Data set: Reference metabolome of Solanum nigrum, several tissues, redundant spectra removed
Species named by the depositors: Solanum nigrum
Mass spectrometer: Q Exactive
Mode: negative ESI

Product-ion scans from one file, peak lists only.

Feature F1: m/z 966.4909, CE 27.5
mz=112.9857 int=47; mz=133.0292 int=36; mz=209.1177 int=100; mz=287.2518 int=38; mz=305.9926 int=36; mz=324.9194 int=33; mz=506.0385 int=35; mz=575.3480 int=35; mz=598.0743 int=40; mz=698.0494 int=32

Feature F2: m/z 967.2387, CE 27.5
mz=79.9573 int=2; mz=96.9601 int=48; mz=241.0021 int=2; mz=341.0908 int=100; mz=342.0939 int=4

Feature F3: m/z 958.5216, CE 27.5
mz=70.0097 int=100; mz=119.0857 int=23; mz=147.8075 int=23; mz=209.1175 int=55; mz=255.2336 int=48; mz=299.9285 int=25; mz=315.9520 int=23; mz=371.2785 int=23; mz=585.5852 int=28; mz=638.0659 int=31; mz=676.6439 int=29

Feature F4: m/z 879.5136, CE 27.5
mz=63.9622 int=2; mz=71.0138 int=9; mz=73.0294 int=2; mz=78.9858 int=7; mz=79.9573 int=18; mz=80.9651 int=93; mz=85.0296 int=4; mz=87.0088 int=3; mz=94.9808 int=21; mz=96.9601 int=2; mz=97.0294 int=2; mz=101.0247 int=3; mz=106.9809 int=4; mz=122.9757 int=4; mz=125.0245 int=4; mz=134.9756 int=6; mz=136.9914 int=2; mz=148.9914 int=8; mz=152.9861 int=9; mz=164.9861 int=15; mz=206.9961 int=4; mz=225.0072 int=27; mz=879.5083 int=100

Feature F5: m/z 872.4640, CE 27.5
mz=61.9883 int=100

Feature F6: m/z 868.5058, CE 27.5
mz=61.9883 int=100

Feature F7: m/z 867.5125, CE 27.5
mz=61.9884 int=2; mz=63.9623 int=2; mz=71.0138 int=9; mz=73.0295 int=3; mz=78.9859 int=7; mz=79.9573 int=20; mz=80.9651 int=96; mz=82.9611 int=6; mz=85.0295 int=3; mz=87.0087 int=3; mz=94.9808 int=22; mz=101.0244 int=4; mz=106.9808 int=4; mz=122.9757 int=3; mz=125.0244 int=4; mz=134.9756 int=7; mz=148.9911 int=7; mz=152.9861 int=6; mz=164.9861 int=14; mz=206.9973 int=3; mz=225.0073 int=26; mz=867.5109 int=100

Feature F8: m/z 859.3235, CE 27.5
mz=119.0502 int=91; mz=120.0535 int=3; mz=163.0400 int=61; mz=164.0434 int=2; mz=457.1349 int=100; mz=458.1382 int=9

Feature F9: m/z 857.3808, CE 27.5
mz=71.0137 int=2; mz=79.0553 int=2; mz=95.0502 int=5; mz=151.1127 int=2; mz=161.0971 int=26; mz=164.0840 int=6; mz=179.1076 int=100; mz=180.1109 int=5; mz=205.1232 int=5; mz=223.1336 int=2; mz=383.1706 int=10

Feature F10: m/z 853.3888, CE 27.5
mz=96.9600 int=43; mz=341.0906 int=100; mz=342.0938 int=6; mz=809.2863 int=3

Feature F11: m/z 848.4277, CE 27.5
mz=61.9883 int=100

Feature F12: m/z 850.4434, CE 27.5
mz=61.9883 int=100

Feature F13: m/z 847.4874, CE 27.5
mz=61.9883 int=32; mz=71.0138 int=12; mz=73.0290 int=2; mz=78.9858 int=7; mz=79.9573 int=18; mz=80.9651 int=90; mz=82.9609 int=3; mz=85.0294 int=3; mz=87.0088 int=3; mz=94.9809 int=19; mz=101.0246 int=2; mz=106.9808 int=4; mz=122.9756 int=4; mz=125.0239 int=4; mz=134.9755 int=7; mz=148.9907 int=7; mz=152.9855 int=7; mz=164.9862 int=12; mz=172.1026 int=2; mz=206.9966 int=5; mz=225.0070 int=22; mz=396.3462 int=2; mz=563.2218 int=3; mz=641.8988 int=2; mz=847.4849 int=100

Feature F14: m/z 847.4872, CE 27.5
mz=63.9624 int=2; mz=71.0138 int=11; mz=73.0294 int=2; mz=78.9858 int=8; mz=79.9573 int=21; mz=80.9651 int=100; mz=85.0295 int=3; mz=87.0087 int=4; mz=94.9808 int=22; mz=101.0242 int=3; mz=106.9807 int=4; mz=122.9757 int=5; mz=125.0245 int=4; mz=134.9757 int=7; mz=136.9914 int=2; mz=148.9913 int=9; mz=152.9863 int=7; mz=164.9861 int=16; mz=206.9965 int=4; mz=225.0071 int=25; mz=537.2738 int=2; mz=847.4863 int=100

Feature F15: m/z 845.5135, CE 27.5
mz=61.9883 int=100; mz=782.5177 int=5

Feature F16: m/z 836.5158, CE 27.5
mz=61.9883 int=100

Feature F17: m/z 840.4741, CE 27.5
mz=61.9882 int=100; mz=116.9286 int=5

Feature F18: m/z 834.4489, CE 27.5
mz=61.9883 int=100

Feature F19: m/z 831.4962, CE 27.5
mz=59.0137 int=1; mz=71.0139 int=7; mz=73.0293 int=1; mz=78.9590 int=31; mz=78.9858 int=4; mz=79.9574 int=18; mz=80.9651 int=58; mz=85.0294 int=1; mz=87.0089 int=2; mz=94.9808 int=12; mz=96.9598 int=2; mz=96.9697 int=7; mz=101.0243 int=2; mz=106.9808 int=2; mz=122.9759 int=4; mz=125.0245 int=2; mz=134.9758 int=4; mz=136.9912 int=1; mz=148.9912 int=5; mz=152.9858 int=4; mz=152.9965 int=9; mz=164.9862 int=8; mz=206.9962 int=3; mz=223.0009 int=3; mz=225.0071 int=12; mz=241.0120 int=11; mz=255.2328 int=24; mz=256.2357 int=2; mz=277.2170 int=14; mz=278.2218 int=1; mz=391.2250 int=3; mz=537.2726 int=1; mz=553.2794 int=3; mz=575.2620 int=1; mz=831.4968 int=100

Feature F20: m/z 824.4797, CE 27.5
mz=61.9883 int=100

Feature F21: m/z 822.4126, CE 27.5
mz=61.9883 int=100

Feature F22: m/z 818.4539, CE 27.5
mz=61.9883 int=100; mz=80.9651 int=2

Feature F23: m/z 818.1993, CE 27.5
mz=61.9883 int=100; mz=71.0136 int=4; mz=115.0038 int=4; mz=133.0141 int=5; mz=165.0194 int=4; mz=227.0349 int=5; mz=255.0297 int=30; mz=256.0364 int=4; mz=271.0603 int=3; mz=283.0246 int=74; mz=284.0309 int=12; mz=298.0480 int=60; mz=299.0550 int=27; mz=755.2036 int=79; mz=756.2057 int=17

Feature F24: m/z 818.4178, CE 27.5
mz=61.9883 int=100

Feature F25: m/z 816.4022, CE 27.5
mz=61.9883 int=100; mz=80.9651 int=3

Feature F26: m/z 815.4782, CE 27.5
mz=59.0137 int=3; mz=61.9882 int=2; mz=71.0138 int=4; mz=78.9590 int=4; mz=80.9651 int=6; mz=83.0502 int=4; mz=101.0244 int=2; mz=163.1127 int=3; mz=209.1181 int=100; mz=210.1214 int=6; mz=227.1286 int=14; mz=235.0821 int=4; mz=253.0925 int=9; mz=277.2169 int=74; mz=278.2206 int=8; mz=445.2091 int=3; mz=797.4161 int=2

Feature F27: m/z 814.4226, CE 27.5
mz=61.9883 int=100

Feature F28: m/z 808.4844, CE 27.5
mz=61.9882 int=100

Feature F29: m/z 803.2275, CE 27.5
mz=96.9600 int=39; mz=329.0906 int=100; mz=330.0939 int=7

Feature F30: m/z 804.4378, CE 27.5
mz=61.9883 int=100

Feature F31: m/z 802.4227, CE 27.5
mz=61.9883 int=100

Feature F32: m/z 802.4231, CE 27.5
mz=61.9883 int=100

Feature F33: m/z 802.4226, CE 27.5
mz=61.9883 int=100

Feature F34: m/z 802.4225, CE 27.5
mz=61.9883 int=100

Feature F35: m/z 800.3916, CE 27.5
mz=61.9883 int=100

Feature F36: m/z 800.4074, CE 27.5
mz=61.9883 int=100

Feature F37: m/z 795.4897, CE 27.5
mz=165.1286 int=2; mz=171.1028 int=5; mz=181.1238 int=3; mz=211.1335 int=3; mz=247.2070 int=3; mz=273.1864 int=2; mz=291.1965 int=24; mz=292.2003 int=2; mz=309.2069 int=100; mz=310.2106 int=11

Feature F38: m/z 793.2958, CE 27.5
mz=61.9883 int=15; mz=73.0294 int=6; mz=99.9258 int=11; mz=116.9286 int=100; mz=117.0194 int=11; mz=117.9287 int=6

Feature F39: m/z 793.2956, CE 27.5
mz=73.0294 int=4; mz=99.9258 int=11; mz=116.9286 int=100; mz=117.0193 int=7; mz=117.9287 int=5

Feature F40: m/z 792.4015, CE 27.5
mz=61.9883 int=100
